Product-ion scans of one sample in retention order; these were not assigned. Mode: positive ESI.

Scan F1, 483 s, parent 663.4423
peak_mz	abundance
181.124	5.00
183.140	5.57
189.094	4.71
217.174	4.71
221.119	5.04
255.123	5.14
277.241	4.38
295.238	5.81
333.241	47.02
334.241	11.38
335.151	4.47
351.245	4.52
362.235	5.38
367.249	5.24
627.361	4.62
661.465	24.71
661.531	6.05
663.444	100.00

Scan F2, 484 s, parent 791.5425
peak_mz	abundance
177.102	5.76
184.076	16.66
200.119	7.56
221.117	5.94
233.119	6.84
255.130	6.23
293.133	5.82
317.171	5.87
317.231	6.35
333.237	25.83
334.247	9.89
465.323	7.01
465.360	6.77
479.294	8.51
481.290	100.00
482.290	65.87
785.823	7.97
788.489	6.05

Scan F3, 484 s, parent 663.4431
peak_mz	abundance
181.094	9.17
222.150	9.71
223.093	8.71
231.097	8.89
264.136	9.17
273.088	8.07
275.135	10.61
283.113	8.98
298.144	8.26
333.240	100.00
333.392	9.44
334.244	25.95
349.193	8.26
480.294	8.17
629.443	8.17
644.466	8.53
661.462	17.97
663.443	69.34

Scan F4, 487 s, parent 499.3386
peak_mz	abundance
195.116	6.63
201.163	9.00
203.178	8.17
246.159	6.77
258.153	6.49
317.716	7.33
340.335	5.93
418.337	7.19
424.295	5.86
436.293	4.96
465.332	7.33
479.353	13.26
481.325	7.95
484.333	5.23
496.380	6.77
497.282	5.37
497.336	14.16
499.343	100.00

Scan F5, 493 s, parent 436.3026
peak_mz	abundance
177.166	29.76
189.169	20.73
191.169	14.59
201.126	24.57
201.166	20.73
203.178	17.08
215.148	14.78
215.179	71.58
235.184	15.55
243.201	15.55
255.203	18.62
280.260	15.16
296.204	17.08
297.185	14.59
324.179	97.12
325.180	16.32
403.317	15.16
436.308	100.00

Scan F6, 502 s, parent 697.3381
peak_mz	abundance
168.107	3.90
179.146	4.26
334.173	3.83
337.023	10.95
393.091	8.30
439.364	4.29
464.315	3.87
493.399	3.90
525.180	24.01
526.180	4.33
581.239	100.00
582.245	23.97
583.242	7.41
637.304	35.72
638.320	15.78
659.281	60.21
660.289	7.20
695.487	4.33

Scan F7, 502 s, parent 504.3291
peak_mz	abundance
190.121	36.84
200.105	7.70
236.129	25.46
252.127	8.64
254.132	18.30
301.206	8.80
305.168	12.41
313.273	10.21
332.180	37.23
335.268	8.80
376.322	8.33
389.243	12.18
392.205	61.43
444.305	55.32
445.308	32.20
502.306	7.62
502.344	8.33
504.332	100.00

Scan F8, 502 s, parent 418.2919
peak_mz	abundance
187.111	10.10
216.148	9.81
246.149	12.93
261.252	8.03
266.282	6.84
278.092	11.59
291.257	7.58
301.298	19.02
306.173	15.45
307.173	11.89
309.237	12.78
324.242	9.66
328.154	14.27
342.240	6.09
363.281	11.15
415.313	12.34
416.423	5.50
418.289	100.00

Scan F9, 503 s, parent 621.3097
peak_mz	abundance
215.106	5.98
307.219	4.43
339.225	3.78
415.324	4.26
433.155	22.44
486.233	4.60
504.330	4.12
510.189	5.37
531.236	3.92
545.252	22.17
546.257	6.59
561.245	15.14
562.244	5.75
563.267	4.36
565.247	12.07
566.246	6.79
591.260	4.63
621.310	100.00

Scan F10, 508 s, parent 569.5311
peak_mz	abundance
229.084	4.17
261.226	4.59
281.136	5.79
295.190	7.79
313.207	16.24
313.297	5.21
314.219	7.02
317.250	12.23
318.250	10.10
331.214	35.64
332.211	4.24
333.247	3.59
368.238	4.01
461.410	3.59
552.524	6.02
566.790	4.20
567.391	5.75
569.531	100.00

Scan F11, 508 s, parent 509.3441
peak_mz	abundance
189.125	10.57
197.077	19.06
225.116	11.25
231.120	10.33
253.106	23.77
255.196	12.17
263.054	10.45
298.262	13.89
305.248	10.57
313.272	16.53
319.218	12.85
391.289	12.40
428.361	15.04
436.327	12.85
453.395	11.14
493.374	10.45
507.365	38.57
509.346	100.00

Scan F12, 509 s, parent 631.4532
peak_mz	abundance
207.097	11.75
263.234	7.39
318.212	6.90
319.224	52.00
320.223	7.59
321.235	7.73
333.206	6.07
334.208	7.49
335.218	62.99
337.226	10.08
346.119	5.83
351.214	18.65
460.268	6.85
462.189	6.37
545.371	5.63
572.390	8.07
629.441	81.79
631.457	100.00

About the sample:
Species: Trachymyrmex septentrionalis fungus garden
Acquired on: maXis
Run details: extract: dichloromethane/methanol; method: C18 reversed phase, ESI, maXis Q-TOF; material: fungus garden
Title: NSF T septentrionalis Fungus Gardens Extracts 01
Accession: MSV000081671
